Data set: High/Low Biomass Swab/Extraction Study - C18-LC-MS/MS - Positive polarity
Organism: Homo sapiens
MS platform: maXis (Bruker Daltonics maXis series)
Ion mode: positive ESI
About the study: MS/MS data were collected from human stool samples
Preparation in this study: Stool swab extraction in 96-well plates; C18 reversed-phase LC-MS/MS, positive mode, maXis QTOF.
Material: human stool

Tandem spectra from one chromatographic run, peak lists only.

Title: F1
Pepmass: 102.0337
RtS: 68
m_z: [79.018, 84.958, 88.022, 92.044, 97.028, 97.089]
ab: [56, 12, 100, 13, 8, 3]

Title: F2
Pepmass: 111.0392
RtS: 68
m_z: [79.021, 87.005, 88.007, 88.023, 89.021, 90.008, 90.872, 90.975, 96.054, 97.991, 99.014, 105.010, 106.881]
ab: [75, 73, 46, 71, 23, 100, 62, 14, 89, 80, 94, 37, 29]

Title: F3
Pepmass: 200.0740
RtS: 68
m_z: [85.101, 88.953, 91.056, 106.994, 117.931, 119.061, 123.119, 155.014, 155.976, 167.072, 181.995, 182.979, 195.985, 200.071]
ab: [52, 57, 100, 60, 55, 60, 63, 71, 64, 67, 80, 55, 57, 57]

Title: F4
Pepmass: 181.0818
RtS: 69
m_z: [84.960, 97.991, 105.034, 107.049, 113.961, 119.885, 135.078, 140.961, 141.958, 157.056, 159.972, 161.078, 165.089, 171.033]
ab: [45, 33, 31, 39, 36, 34, 29, 30, 100, 32, 33, 54, 36, 27]

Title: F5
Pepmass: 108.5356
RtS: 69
m_z: [77.998, 88.022, 97.044, 106.029, 106.856]
ab: [43, 74, 100, 54, 17]

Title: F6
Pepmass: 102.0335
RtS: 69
m_z: [79.019, 81.015, 84.960, 88.024, 90.861, 91.026, 91.960, 92.070, 97.026, 100.031]
ab: [51, 19, 15, 100, 4, 25, 9, 4, 21, 29]

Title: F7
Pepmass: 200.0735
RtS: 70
m_z: [97.056, 115.981, 119.063, 130.015, 135.124, 139.062, 148.941, 155.016, 158.962, 160.077, 160.946, 176.001, 177.980, 195.990]
ab: [58, 55, 50, 47, 53, 51, 78, 100, 55, 60, 55, 71, 63, 48]

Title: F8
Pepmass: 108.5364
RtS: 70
m_z: [84.958, 88.023, 97.027, 97.998, 98.971, 99.017, 106.040]
ab: [72, 100, 83, 29, 42, 42, 96]

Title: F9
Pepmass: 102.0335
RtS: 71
m_z: [79.017, 88.023, 88.083, 89.022, 91.027, 92.990, 96.962, 97.028, 98.109, 100.032]
ab: [58, 100, 5, 8, 14, 4, 13, 26, 8, 11]

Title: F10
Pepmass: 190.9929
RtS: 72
m_z: [85.965, 87.044, 130.085, 138.049, 148.977, 149.966, 151.037, 151.977, 166.980, 167.977, 173.116, 179.089, 179.995, 180.032]
ab: [11, 14, 12, 12, 12, 26, 13, 13, 12, 100, 26, 13, 12, 13]

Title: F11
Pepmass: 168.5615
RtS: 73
m_z: [105.051, 112.992, 115.032, 116.965, 121.970, 126.945, 139.048, 139.981, 145.069, 145.958, 148.924, 150.963, 151.030, 153.991]
ab: [41, 41, 40, 50, 40, 45, 40, 38, 63, 56, 40, 41, 100, 48]

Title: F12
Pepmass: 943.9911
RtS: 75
m_z: [351.071, 380.109, 390.937, 446.954, 568.917, 574.107, 599.277, 641.074, 670.562, 708.535, 717.805, 729.395, 795.017, 943.991]
ab: [71, 57, 49, 37, 55, 42, 53, 38, 37, 55, 50, 50, 51, 100]

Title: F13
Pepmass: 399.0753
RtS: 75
m_z: [149.057, 205.121, 236.999, 256.910, 299.102, 301.980, 307.816, 308.036, 310.087, 339.929, 350.907, 358.309, 372.236, 375.202]
ab: [55, 53, 58, 52, 66, 54, 58, 53, 61, 58, 49, 62, 100, 70]

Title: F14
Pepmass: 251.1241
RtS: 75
m_z: [81.073, 161.004, 164.028, 197.011, 211.018, 215.022, 221.051, 222.962, 223.090, 225.126, 231.951, 246.011, 247.032, 251.126]
ab: [80, 45, 58, 43, 69, 51, 48, 42, 53, 61, 46, 46, 45, 100]

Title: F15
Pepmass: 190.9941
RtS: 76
m_z: [87.045, 88.046, 120.087, 130.086, 138.987, 149.094, 149.964, 157.125, 160.042, 162.007, 167.977, 168.032, 168.978, 189.028]
ab: [21, 21, 19, 53, 19, 19, 40, 21, 21, 19, 100, 19, 38, 21]

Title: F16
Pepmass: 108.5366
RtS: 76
m_z: [79.015, 87.004, 95.010, 97.026]
ab: [68, 80, 100, 94]

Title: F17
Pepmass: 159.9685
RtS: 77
m_z: [95.085, 97.062, 113.965, 118.944, 130.998, 135.011, 138.044, 139.054, 141.958, 141.978, 145.976, 150.052, 156.013, 159.968]
ab: [60, 63, 64, 67, 52, 51, 63, 63, 100, 67, 69, 59, 59, 59]

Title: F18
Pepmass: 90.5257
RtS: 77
m_z: [79.017, 82.011, 88.024, 88.117]
ab: [70, 13, 100, 6]

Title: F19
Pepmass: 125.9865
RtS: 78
m_z: [84.960, 85.022, 102.969, 107.086, 111.993, 114.966, 124.052, 125.990]
ab: [100, 11, 44, 52, 51, 44, 62, 87]

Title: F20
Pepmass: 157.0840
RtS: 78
m_z: [98.069, 100.931, 106.994, 116.977, 119.087, 124.999, 138.990, 139.074, 141.048, 146.029, 146.832, 148.148, 152.024, 157.086]
ab: [44, 40, 78, 47, 51, 25, 37, 49, 39, 38, 29, 55, 35, 100]

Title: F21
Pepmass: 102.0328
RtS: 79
m_z: [75.011, 79.019, 79.089, 81.108, 84.957, 87.994, 88.023, 88.115, 91.005, 91.028, 97.027, 97.130, 99.873, 100.036]
ab: [10, 54, 4, 4, 12, 7, 100, 3, 5, 13, 34, 3, 4, 21]

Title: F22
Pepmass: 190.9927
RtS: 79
m_z: [84.962, 98.975, 130.086, 139.984, 146.989, 148.980, 149.965, 162.002, 166.982, 167.978, 168.975, 169.968, 171.056, 175.073]
ab: [19, 16, 16, 34, 19, 21, 17, 18, 17, 100, 18, 17, 21, 18]

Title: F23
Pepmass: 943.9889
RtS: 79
m_z: [382.741, 451.138, 458.464, 461.385, 468.458, 512.424, 542.772, 561.364, 611.659, 615.042, 632.640, 742.831, 810.807, 943.995]
ab: [20, 18, 22, 24, 22, 20, 26, 26, 22, 20, 30, 32, 29, 100]

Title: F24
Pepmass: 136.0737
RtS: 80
m_z: [100.989, 113.037, 117.095, 136.075]
ab: [19, 50, 30, 100]

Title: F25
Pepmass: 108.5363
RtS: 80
m_z: [96.011, 97.527, 98.517, 105.508]
ab: [67, 51, 100, 42]

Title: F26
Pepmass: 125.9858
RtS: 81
m_z: [84.959, 85.028, 106.027, 114.022, 123.044, 124.041, 125.984]
ab: [100, 29, 31, 52, 32, 61, 49]

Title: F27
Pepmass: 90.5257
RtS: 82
m_z: [79.017, 79.558, 80.137, 81.028, 85.523, 88.023, 88.216, 88.401, 90.524]
ab: [63, 3, 8, 5, 20, 100, 4, 22, 49]

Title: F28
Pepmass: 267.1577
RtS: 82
m_z: [123.119, 138.992, 145.022, 172.100, 178.996, 186.090, 203.073, 209.082, 220.033, 226.874, 238.041, 250.038, 261.902, 267.159]
ab: [30, 29, 32, 29, 31, 35, 31, 29, 40, 32, 44, 31, 37, 100]

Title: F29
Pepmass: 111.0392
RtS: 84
m_z: [79.019, 87.002, 88.024, 89.024, 91.031, 94.989, 96.011, 97.011, 97.029, 100.030]
ab: [89, 76, 89, 76, 100, 52, 75, 65, 59, 75]

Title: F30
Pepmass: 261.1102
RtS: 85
m_z: [105.036, 123.119, 143.105, 144.986, 173.051, 173.129, 174.994, 192.803, 203.028, 219.054, 227.171, 228.915, 235.078, 245.117]
ab: [82, 77, 68, 73, 73, 55, 60, 61, 82, 100, 70, 73, 75, 99]

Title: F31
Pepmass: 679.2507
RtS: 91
m_z: [190.066, 219.892, 243.101, 337.106, 338.101, 365.135, 366.141, 395.120, 415.119, 488.032, 556.134, 562.524, 585.978, 637.556]
ab: [6, 7, 6, 32, 15, 100, 24, 7, 6, 6, 6, 6, 7, 6]

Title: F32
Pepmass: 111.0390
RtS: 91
m_z: [77.018, 88.025, 97.031, 99.009, 106.032]
ab: [77, 100, 81, 92, 86]

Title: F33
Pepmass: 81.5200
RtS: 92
m_z: [79.018]
ab: [100]

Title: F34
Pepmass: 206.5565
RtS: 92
m_z: [100.991, 105.032, 106.036, 132.081, 142.994, 143.999, 145.043, 146.064, 178.999, 187.142, 188.069, 189.045, 195.043, 198.176]
ab: [33, 67, 32, 39, 41, 32, 37, 42, 32, 32, 100, 35, 38, 41]

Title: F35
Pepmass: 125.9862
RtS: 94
m_z: [84.962, 85.965, 99.084, 102.967, 103.005, 107.084, 109.064, 109.102, 115.046, 120.984, 124.037, 125.984]
ab: [100, 34, 32, 39, 35, 34, 25, 22, 39, 27, 43, 31]

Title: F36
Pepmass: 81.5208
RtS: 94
m_z: [79.019]
ab: [100]

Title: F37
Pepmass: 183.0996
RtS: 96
m_z: [97.968, 113.965, 123.864, 125.057, 140.042, 141.960, 143.998, 146.942, 151.072, 159.068, 159.969, 160.972, 161.974, 183.099]
ab: [50, 18, 15, 13, 13, 60, 19, 13, 13, 13, 38, 15, 16, 100]

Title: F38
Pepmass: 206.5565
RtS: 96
m_z: [84.962, 105.033, 105.047, 118.063, 146.063, 165.094, 166.008, 168.061, 171.087, 173.122, 188.067, 195.049, 197.013, 204.055]
ab: [37, 43, 41, 47, 83, 38, 36, 41, 40, 38, 47, 100, 43, 37]

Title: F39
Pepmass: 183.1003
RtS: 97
m_z: [105.037, 109.065, 125.100, 125.953, 141.041, 141.959, 146.994, 151.050, 159.098, 159.967, 160.969, 165.093, 172.090, 183.100]
ab: [8, 8, 8, 11, 10, 50, 9, 9, 10, 21, 14, 23, 10, 100]

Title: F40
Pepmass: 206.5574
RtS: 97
m_z: [100.032, 105.034, 125.993, 144.082, 146.057, 151.113, 162.008, 165.046, 176.075, 180.017, 181.056, 188.070, 189.068, 195.048]
ab: [58, 51, 50, 52, 78, 66, 60, 60, 55, 52, 52, 83, 52, 100]

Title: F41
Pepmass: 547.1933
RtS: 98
m_z: [233.083, 317.204, 328.211, 337.104, 338.107, 339.108, 371.078, 379.172, 380.020, 389.045, 417.078, 440.781, 441.065, 478.709]
ab: [27, 16, 16, 100, 52, 14, 15, 16, 16, 15, 17, 20, 21, 18]

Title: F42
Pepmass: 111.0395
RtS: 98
m_z: [79.016, 88.026, 92.049, 93.029, 96.122, 97.025, 99.016, 100.024, 101.101, 101.135, 109.048]
ab: [70, 77, 51, 45, 31, 79, 100, 95, 14, 17, 45]

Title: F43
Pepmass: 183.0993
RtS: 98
m_z: [97.969, 113.967, 125.987, 140.980, 141.959, 143.996, 147.086, 155.070, 159.968, 160.060, 165.091, 172.092, 180.083, 183.100]
ab: [26, 7, 12, 7, 27, 20, 6, 7, 28, 7, 11, 8, 7, 100]

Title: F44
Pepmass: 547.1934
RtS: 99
m_z: [169.153, 187.092, 191.147, 233.073, 234.079, 258.212, 262.105, 314.814, 337.104, 338.107, 340.979, 387.153, 413.508, 536.003]
ab: [14, 14, 17, 32, 14, 16, 20, 16, 100, 59, 17, 14, 17, 16]

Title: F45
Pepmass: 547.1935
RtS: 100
m_z: [160.987, 233.078, 234.076, 247.085, 261.044, 337.107, 338.110, 338.194, 340.983, 395.052, 400.978, 408.048, 442.811, 467.040]
ab: [17, 49, 16, 15, 20, 100, 30, 15, 19, 18, 19, 18, 15, 21]

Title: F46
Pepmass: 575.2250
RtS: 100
m_z: [93.071, 160.994, 228.915, 235.087, 261.112, 262.105, 337.106, 365.135, 366.047, 366.144, 416.062, 480.546, 487.066, 533.172]
ab: [14, 14, 14, 15, 20, 12, 100, 34, 11, 12, 14, 12, 13, 14]

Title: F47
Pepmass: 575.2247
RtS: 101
m_z: [163.103, 261.110, 308.996, 311.072, 326.064, 337.104, 338.116, 339.106, 359.108, 361.077, 365.135, 366.134, 434.092, 467.547]
ab: [19, 46, 18, 21, 21, 100, 25, 20, 17, 17, 20, 26, 17, 20]

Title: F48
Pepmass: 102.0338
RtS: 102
m_z: [79.017, 82.022, 84.959, 88.024, 91.028, 97.029, 99.897]
ab: [92, 17, 37, 100, 27, 31, 14]

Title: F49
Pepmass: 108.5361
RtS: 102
m_z: [88.025, 97.095, 97.133, 98.012, 98.101, 98.977, 104.043]
ab: [69, 18, 30, 65, 51, 10, 100]

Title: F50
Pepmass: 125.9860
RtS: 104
m_z: [79.057, 84.959, 84.995, 93.090, 101.023, 102.975, 125.985]
ab: [69, 100, 65, 41, 64, 53, 63]

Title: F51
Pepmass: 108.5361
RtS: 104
m_z: [87.003, 88.022, 95.032, 96.011, 97.027]
ab: [68, 100, 82, 30, 98]

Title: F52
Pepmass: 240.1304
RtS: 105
m_z: [89.056, 105.032, 106.038, 109.102, 124.964, 133.082, 149.065, 158.076, 163.074, 172.134, 173.007, 185.985, 191.029, 209.075]
ab: [21, 20, 23, 20, 29, 25, 20, 29, 100, 21, 21, 23, 30, 24]

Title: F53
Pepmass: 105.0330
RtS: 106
m_z: [99.187, 102.266, 102.519, 105.036]
ab: [5, 5, 55, 100]

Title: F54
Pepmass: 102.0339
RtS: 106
m_z: [79.018, 84.959, 88.022, 88.966, 92.065, 97.030]
ab: [73, 29, 100, 5, 6, 14]

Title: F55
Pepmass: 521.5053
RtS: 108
m_z: [115.041, 160.986, 224.938, 261.034, 278.983, 319.183, 348.376, 377.115, 379.114, 416.157, 416.846, 465.306, 498.493, 509.996]
ab: [59, 62, 61, 58, 55, 59, 63, 55, 53, 54, 53, 53, 100, 54]

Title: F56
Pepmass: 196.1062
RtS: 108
m_z: [97.101, 105.035, 109.025, 132.988, 136.933, 151.040, 158.079, 159.083, 161.128, 168.097, 173.062, 173.957, 177.034, 177.131]
ab: [79, 82, 65, 57, 71, 64, 68, 62, 69, 100, 71, 67, 51, 83]

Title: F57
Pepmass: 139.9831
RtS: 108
m_z: [82.027, 97.066, 97.955, 97.987, 98.955, 102.973, 116.968, 118.044, 130.058, 130.074, 130.103, 137.986, 139.982]
ab: [48, 8, 13, 11, 18, 15, 29, 12, 16, 5, 6, 15, 100]

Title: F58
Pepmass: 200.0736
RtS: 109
m_z: [91.054, 93.073, 115.979, 128.045, 135.115, 155.017, 155.917, 158.039, 158.958, 159.977, 176.975, 177.979, 181.092, 183.033]
ab: [95, 69, 43, 54, 61, 100, 61, 54, 88, 61, 53, 88, 67, 45]

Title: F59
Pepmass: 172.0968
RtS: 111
m_z: [84.958, 89.942, 108.938, 125.983, 126.950, 127.001, 130.010, 143.103, 144.962, 150.010, 155.108, 161.992, 169.981, 172.095]
ab: [34, 45, 42, 47, 53, 47, 41, 42, 39, 100, 45, 45, 34, 80]

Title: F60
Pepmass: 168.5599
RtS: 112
m_z: [87.958, 105.982, 110.063, 123.020, 126.033, 126.960, 138.066, 148.059, 149.968, 150.015, 154.068, 158.036, 166.977, 167.044]
ab: [74, 81, 100, 76, 73, 77, 100, 74, 69, 77, 86, 88, 68, 68]

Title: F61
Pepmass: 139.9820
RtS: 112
m_z: [82.027, 83.050, 95.086, 97.064, 98.982, 106.965, 113.092, 116.965, 118.047, 121.976, 122.063, 125.988, 138.035, 139.982]
ab: [34, 19, 21, 22, 23, 16, 23, 18, 17, 27, 17, 16, 21, 100]

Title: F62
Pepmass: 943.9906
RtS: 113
m_z: [249.039, 282.909, 321.866, 391.052, 398.065, 450.420, 477.040, 502.335, 691.937, 736.953, 806.251, 807.353, 833.479, 898.392]
ab: [69, 66, 79, 70, 73, 75, 94, 72, 62, 100, 99, 69, 62, 62]

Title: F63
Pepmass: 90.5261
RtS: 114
m_z: [78.944, 79.018, 81.523, 88.024]
ab: [14, 37, 19, 100]

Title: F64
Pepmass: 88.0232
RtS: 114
m_z: [87.001]
ab: [100]

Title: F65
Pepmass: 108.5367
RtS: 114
m_z: [78.042, 82.998, 97.026, 97.989, 98.016, 100.008, 104.116, 105.016]
ab: [27, 79, 100, 89, 69, 81, 8, 56]

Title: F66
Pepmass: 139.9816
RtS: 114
m_z: [82.027, 93.073, 97.029, 97.063, 98.953, 112.031, 113.971, 116.966, 117.028, 121.039, 122.974, 128.039, 133.980, 139.982]
ab: [96, 25, 30, 46, 26, 25, 30, 32, 34, 28, 22, 25, 40, 100]

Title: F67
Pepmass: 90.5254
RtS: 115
m_z: [79.020, 81.519, 83.962, 88.022, 90.526]
ab: [32, 24, 3, 100, 36]

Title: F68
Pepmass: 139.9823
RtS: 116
m_z: [82.024, 91.032, 97.066, 98.955, 99.078, 117.020, 121.969, 123.080, 125.026, 126.029, 129.028, 133.020, 138.056, 139.981]
ab: [25, 28, 26, 31, 28, 26, 22, 24, 31, 32, 24, 27, 26, 100]

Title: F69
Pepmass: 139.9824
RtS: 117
m_z: [97.029, 97.064, 98.022, 113.098, 116.966, 117.039, 119.029, 121.056, 122.978, 123.075, 139.983]
ab: [38, 68, 30, 19, 100, 34, 42, 37, 38, 39, 55]

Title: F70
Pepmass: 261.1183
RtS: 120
m_z: [98.975, 105.035, 117.039, 125.095, 132.960, 162.008, 211.066, 217.035, 219.956, 220.024, 221.051, 234.937, 237.078, 237.952]
ab: [68, 79, 83, 78, 73, 68, 74, 100, 82, 77, 84, 79, 70, 78]

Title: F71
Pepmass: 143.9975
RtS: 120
m_z: [84.042, 84.960, 99.042, 104.002, 116.964, 122.019, 124.017, 125.098, 125.985, 126.095, 127.071, 138.998, 142.051, 143.997]
ab: [50, 100, 35, 35, 44, 46, 37, 54, 85, 34, 35, 50, 46, 51]

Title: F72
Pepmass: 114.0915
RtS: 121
m_z: [95.049, 114.092]
ab: [15, 100]

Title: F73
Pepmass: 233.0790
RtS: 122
m_z: [86.096, 87.044, 97.027, 105.029, 172.092, 181.045, 197.010, 202.054, 209.066, 210.043, 217.126, 218.069, 222.040, 233.078]
ab: [8, 12, 9, 9, 8, 10, 11, 8, 10, 11, 9, 9, 10, 100]

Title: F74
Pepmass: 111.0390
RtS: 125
m_z: [79.018, 87.005, 88.021, 96.011, 97.029, 97.085, 98.898, 99.012, 99.029, 99.050, 100.024]
ab: [72, 31, 29, 16, 100, 5, 12, 23, 26, 12, 27]

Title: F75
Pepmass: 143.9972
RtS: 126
m_z: [79.050, 84.051, 84.961, 87.915, 88.080, 97.995, 99.891, 102.967, 121.966, 122.014, 125.096, 125.987, 144.000]
ab: [29, 30, 96, 56, 46, 31, 8, 38, 17, 33, 63, 100, 48]

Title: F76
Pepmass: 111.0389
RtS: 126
m_z: [77.902, 79.016, 87.006, 88.022, 97.029, 99.013, 105.012, 106.036]
ab: [26, 32, 35, 100, 48, 76, 21, 36]

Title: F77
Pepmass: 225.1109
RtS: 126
m_z: [106.040, 130.087, 141.096, 141.954, 143.105, 144.995, 165.117, 169.127, 178.999, 187.068, 190.046, 205.098, 207.053, 225.111]
ab: [23, 19, 19, 25, 24, 19, 29, 21, 22, 19, 28, 29, 20, 100]

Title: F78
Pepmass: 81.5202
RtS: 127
m_z: [79.018]
ab: [100]

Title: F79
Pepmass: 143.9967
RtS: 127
m_z: [84.959, 97.066, 101.946, 104.031, 105.031, 116.003, 122.018, 124.935, 124.955, 125.099, 125.988, 141.973, 142.035, 143.998]
ab: [100, 25, 25, 24, 27, 26, 28, 34, 32, 32, 29, 26, 35, 26]

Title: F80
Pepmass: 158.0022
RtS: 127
m_z: [80.954, 97.062, 106.992, 116.988, 135.050, 139.086, 140.108, 141.092, 152.991, 155.056, 157.999]
ab: [37, 27, 100, 26, 40, 26, 20, 52, 29, 36, 35]

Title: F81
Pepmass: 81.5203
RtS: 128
m_z: [79.016]
ab: [100]

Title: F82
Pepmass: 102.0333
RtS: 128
m_z: [79.019, 88.023, 88.106, 89.021, 90.016, 90.046, 97.028, 100.038, 102.037]
ab: [34, 100, 4, 8, 8, 7, 24, 6, 8]

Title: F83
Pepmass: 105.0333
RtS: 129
m_z: [77.159, 105.033]
ab: [12, 100]

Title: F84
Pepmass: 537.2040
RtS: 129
m_z: [123.044, 203.164, 223.054, 223.096, 225.115, 286.165, 337.105, 337.679, 338.107, 338.176, 354.196, 365.142, 421.197, 424.091]
ab: [12, 16, 12, 14, 21, 13, 100, 12, 31, 13, 13, 13, 15, 12]

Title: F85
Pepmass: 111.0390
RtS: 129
m_z: [79.017, 87.005, 88.023, 96.011, 96.990, 97.030, 99.013, 100.009, 109.038]
ab: [35, 25, 100, 26, 13, 51, 37, 29, 46]

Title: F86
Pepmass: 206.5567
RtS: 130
m_z: [88.951, 105.032, 128.990, 145.933, 161.980, 165.026, 165.105, 165.130, 167.034, 178.994, 185.051, 187.109, 194.133, 195.049]
ab: [29, 100, 44, 29, 34, 37, 37, 33, 35, 54, 35, 38, 31, 74]

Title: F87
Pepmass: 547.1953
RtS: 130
m_z: [216.090, 233.077, 273.124, 299.054, 306.012, 337.105, 338.109, 358.795, 365.137, 371.085, 372.174, 415.115, 484.823, 497.056]
ab: [14, 21, 14, 16, 18, 100, 27, 17, 15, 21, 15, 15, 14, 14]

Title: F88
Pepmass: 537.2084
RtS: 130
m_z: [115.079, 163.077, 201.109, 224.089, 300.993, 334.854, 337.106, 338.109, 339.104, 351.366, 360.080, 365.131, 374.071, 483.414]
ab: [16, 21, 21, 16, 16, 17, 100, 20, 22, 16, 16, 16, 16, 17]

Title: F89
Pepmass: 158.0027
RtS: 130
m_z: [97.064, 97.989, 106.042, 106.996, 113.033, 116.988, 125.008, 127.044, 135.020, 139.054, 139.982, 141.964, 144.979, 158.005]
ab: [75, 59, 79, 75, 100, 62, 85, 65, 56, 46, 61, 85, 32, 73]

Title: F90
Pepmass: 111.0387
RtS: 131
m_z: [79.016, 87.004, 88.021, 89.967, 96.009, 97.027, 99.010, 100.032, 100.080, 106.032, 106.930]
ab: [47, 11, 69, 11, 21, 100, 59, 60, 9, 59, 61]

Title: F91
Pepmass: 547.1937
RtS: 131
m_z: [115.958, 233.081, 334.101, 337.104, 337.285, 337.321, 338.107, 411.058, 418.508, 439.013, 451.113, 457.078, 472.578, 502.322]
ab: [16, 25, 12, 100, 10, 13, 16, 10, 11, 10, 11, 11, 12, 11]
